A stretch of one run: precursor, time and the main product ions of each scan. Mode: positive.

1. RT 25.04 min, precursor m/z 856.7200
ProductMz: 183.9872 594.5673 796.5358 797.5460 837.8318 838.7993 839.6789
I(rel): 100 3 5 3 2 5 4

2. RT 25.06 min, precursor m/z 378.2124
ProductMz: 93.0280 97.0642 99.0438 101.0598 113.0593 141.0914 239.8444 276.9865 294.2303 335.8282
I(rel): 28 74 100 43 58 45 29 44 33 83

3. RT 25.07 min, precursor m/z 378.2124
ProductMz: 97.1202 99.0287 101.1116 113.1029 115.0448 142.1622 157.1611 195.1844 248.1910 290.2697 318.1241 319.2472 320.1783 337.0654 343.1701 359.4379 360.2896 361.2372
I(rel): 18 29 11 11 23 9 19 14 14 12 30 22 8 12 18 9 100 72

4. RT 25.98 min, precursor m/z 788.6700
ProductMz: 459.4142 467.5099 486.4690 487.4754 488.4721 489.4855 515.4884 521.5558 549.5874 573.6063 575.6342 577.6274 603.6486 606.6682 607.6847 753.7718 770.8764 771.7745
I(rel): 19 73 23 28 29 26 45 52 18 15 48 47 17 15 27 12 11 100

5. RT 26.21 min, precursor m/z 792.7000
ProductMz: 492.4683 493.4625 494.4759 495.4885 518.4719 519.4774 520.5167 521.4948 546.5167 547.5145 574.5524 575.5674 576.5836 577.5692 602.6053 603.5815 774.7255 775.7504
I(rel): 21 33 54 36 19 23 24 23 24 26 23 31 32 35 20 22 38 100

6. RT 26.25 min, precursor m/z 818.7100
ProductMz: 518.5024 519.5334 520.5555 521.5353 522.5534 523.5444 545.5928 546.5568 547.5630 572.5972 573.5733 574.6000 575.5692 600.5909 601.5867 783.8174 800.9794 801.8013
I(rel): 4 9 17 18 9 9 4 9 10 6 9 5 5 11 19 11 10 100

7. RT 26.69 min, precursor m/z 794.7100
ProductMz: 493.4599 494.4499 495.4831 496.4709 497.4791 519.4476 520.4734 521.4689 522.4864 523.4789 547.4993 548.4869 549.5034 550.5359 551.5121 576.5375 577.5081 777.7198
I(rel): 20 50 86 100 77 20 69 87 83 77 26 81 93 30 31 50 66 61

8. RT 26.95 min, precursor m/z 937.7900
ProductMz: 576.8024 588.5056 603.5571 608.8618 623.4086 629.6665 637.0531 639.7188 651.3934 657.5836 747.1243 807.6230 877.9514 879.7728 908.9140 919.1394 919.8665 920.7480
I(rel): 9 12 8 12 12 23 8 18 10 10 10 11 17 9 11 21 100 45

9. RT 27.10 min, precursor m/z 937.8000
ProductMz: 573.5556 588.5551 589.4003 590.5472 591.6188 592.5529 603.5983 650.6330 651.6418 655.6120 663.8225 765.4369 876.7911 877.8096 879.0000 919.2576 920.0248 920.9039
I(rel): 20 14 12 30 29 13 11 27 13 12 18 11 13 49 17 46 100 47

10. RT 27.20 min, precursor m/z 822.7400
ProductMz: 521.5400 522.5143 523.5217 524.4955 547.5349 548.5668 549.5464 550.5331 551.5236 575.6246 576.5730 577.5610 578.5718 579.5848 604.5977 605.5787 804.8735 805.7906
I(rel): 26 75 71 5 15 53 84 90 100 10 35 49 12 17 6 11 4 60

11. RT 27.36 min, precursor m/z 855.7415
ProductMz: 313.3076 525.5102 543.5486 563.5684 573.5354 575.5502 577.6012 581.6226 599.5487 600.2758 601.6463 615.5763 617.6682 729.7030 743.7327 757.7334 771.7548 837.8325
I(rel): 3 7 6 3 6 2 3 3 100 3 5 3 2 3 5 5 3 30

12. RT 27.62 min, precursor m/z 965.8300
ProductMz: 401.3548 563.5830 577.6059 587.6026 601.5132 603.4872 625.7479 643.6437 655.4443 656.6700 667.2635 904.8870 905.8711 907.9579 919.9814 946.3261 947.9277 948.8366
I(rel): 11 21 11 12 12 10 10 10 15 29 9 10 23 14 10 16 100 57

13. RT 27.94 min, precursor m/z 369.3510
ProductMz: 135.1162 147.1451 149.1381 161.1282 175.1928 189.1698 203.1945 205.2246 215.1840 219.2094 229.2127 233.2664 243.2225 247.2550 257.2164 259.2315 273.2766 287.2816
I(rel): 54 40 31 68 42 45 53 22 33 28 32 66 100 25 60 54 41 65

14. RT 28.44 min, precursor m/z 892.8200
ProductMz: 577.5936 578.5511 579.5353 590.5836 591.5959 592.5738 593.5497 603.5541 604.5717 605.5768 606.6024 607.5728 617.6379 618.5825 619.5577 874.8198 875.8380 892.8076
I(rel): 7 16 13 10 40 100 93 14 47 48 6 6 7 21 19 10 34 5

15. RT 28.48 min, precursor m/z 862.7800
ProductMz: 563.5991 577.5988 589.6041 845.8918
I(rel): 100 38 78 10

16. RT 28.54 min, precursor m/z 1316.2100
ProductMz: 467.2281 469.3481 499.6052 633.8160 831.5691 840.0798 898.7001 989.4690 1002.0479 1147.3042 1187.0557 1201.5228 1225.9512 1267.5616 1278.0543 1298.0792 1299.1907 1306.7860
I(rel): 12 33 11 7 11 20 28 10 12 11 13 23 26 18 23 100 20 28

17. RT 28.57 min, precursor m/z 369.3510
ProductMz: 135.0848 147.1394 149.1374 161.1208 175.1271 189.1746 203.1645 205.2035 215.1760 219.2085 229.1798 233.1874 243.2040 247.2310 257.1997 259.2293 273.2672 287.2844
I(rel): 54 50 35 66 38 48 49 24 38 28 33 61 100 25 58 53 43 61

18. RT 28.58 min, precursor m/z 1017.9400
ProductMz: 243.2112 287.2685 369.3185 369.9198 493.5229 565.5244 647.6434 649.6367 661.6562 729.7908 737.8304
I(rel): 3 2 100 4 9 7 27 59 3 5 4

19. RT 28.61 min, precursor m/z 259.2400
ProductMz: 95.0689 119.0946 121.0670 123.1610 133.0485 135.0750 147.1273 149.0741 151.0840 161.1482 163.1701 165.1408 175.1705 177.1371 189.1494 203.1813 217.1735 231.1757
I(rel): 20 15 12 8 42 13 75 25 9 27 25 8 33 19 40 100 17 17

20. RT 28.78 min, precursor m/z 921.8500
ProductMz: 576.8415 577.6368 578.6354 579.6969 580.7875 597.5453 605.7631 621.6813 622.6675 623.7356 639.6508 641.7701 649.7380 665.6340 777.5838 903.3643 904.0925 904.8170
I(rel): 66 31 28 43 29 36 40 32 36 36 30 30 35 51 35 46 97 100

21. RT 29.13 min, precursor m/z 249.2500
ProductMz: 118.1500 132.1327 203.2326 231.1774
I(rel): 29 100 2 9

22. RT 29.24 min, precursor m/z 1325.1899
ProductMz: 465.2115 603.5411 673.7864 674.7865 730.4652 827.8849 952.1248 1062.0507 1091.7864 1141.7347 1190.2644 1192.9146 1265.5612 1269.1628 1295.3098 1298.9680 1307.1715 1310.5520
I(rel): 10 12 92 100 30 15 9 10 10 17 11 13 16 10 43 17 13 11

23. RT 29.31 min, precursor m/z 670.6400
ProductMz: 252.9991 284.3044 303.2388 311.2973 313.3074 369.4488 370.4567 371.4577 411.3929 425.4298 523.5924 583.2646 610.5726 611.4128 612.5408 634.8651 652.7734 653.5831
I(rel): 8 8 19 14 20 25 40 17 10 11 13 10 16 12 20 18 100 51

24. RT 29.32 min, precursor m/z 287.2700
ProductMz: 95.0989 109.0573 121.1622 123.1290 135.1085 147.1143 149.1240 161.1242 163.1666 175.1831 177.1775 179.2060 189.1599 191.1796 203.1825 205.1831 217.2028 231.2174
I(rel): 17 17 18 13 53 27 25 58 17 100 30 15 51 43 63 26 37 78

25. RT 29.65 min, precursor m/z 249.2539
ProductMz: 118.1083 132.1158 189.1924 231.1751
I(rel): 32 100 2 9

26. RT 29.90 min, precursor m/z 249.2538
ProductMz: 118.0802 132.0887 231.1226
I(rel): 29 100 9

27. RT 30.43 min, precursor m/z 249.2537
ProductMz: 118.1560 132.1220 203.2152 231.1809
I(rel): 30 100 2 11

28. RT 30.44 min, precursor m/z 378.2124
ProductMz: 97.0643 99.0439 102.9933 109.0999 182.1306 197.1042 199.1354 212.2382 318.2110 335.8291
I(rel): 55 100 42 49 42 44 45 46 55 71

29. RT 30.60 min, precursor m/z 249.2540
ProductMz: 118.1098 132.1237 231.1416
I(rel): 26 100 9

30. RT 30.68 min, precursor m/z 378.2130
ProductMz: 97.0644 99.0433 123.0815 225.1825 317.1438 319.1935 325.6658 326.9953 335.8312 360.1122 360.2240 360.2702
I(rel): 48 63 73 32 40 40 28 29 100 40 38 51

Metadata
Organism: Homo sapiens
Acquired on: LTQ Velos ETD
Preparation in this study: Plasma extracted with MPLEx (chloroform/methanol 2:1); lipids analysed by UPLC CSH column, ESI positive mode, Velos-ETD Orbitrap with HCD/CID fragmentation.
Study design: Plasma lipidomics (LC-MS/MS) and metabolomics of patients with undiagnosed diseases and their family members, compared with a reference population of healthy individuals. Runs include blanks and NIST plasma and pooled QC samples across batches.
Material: blood plasma
Clinical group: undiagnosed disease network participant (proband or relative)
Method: LC-MS/MS lipidomics, positive mode
Data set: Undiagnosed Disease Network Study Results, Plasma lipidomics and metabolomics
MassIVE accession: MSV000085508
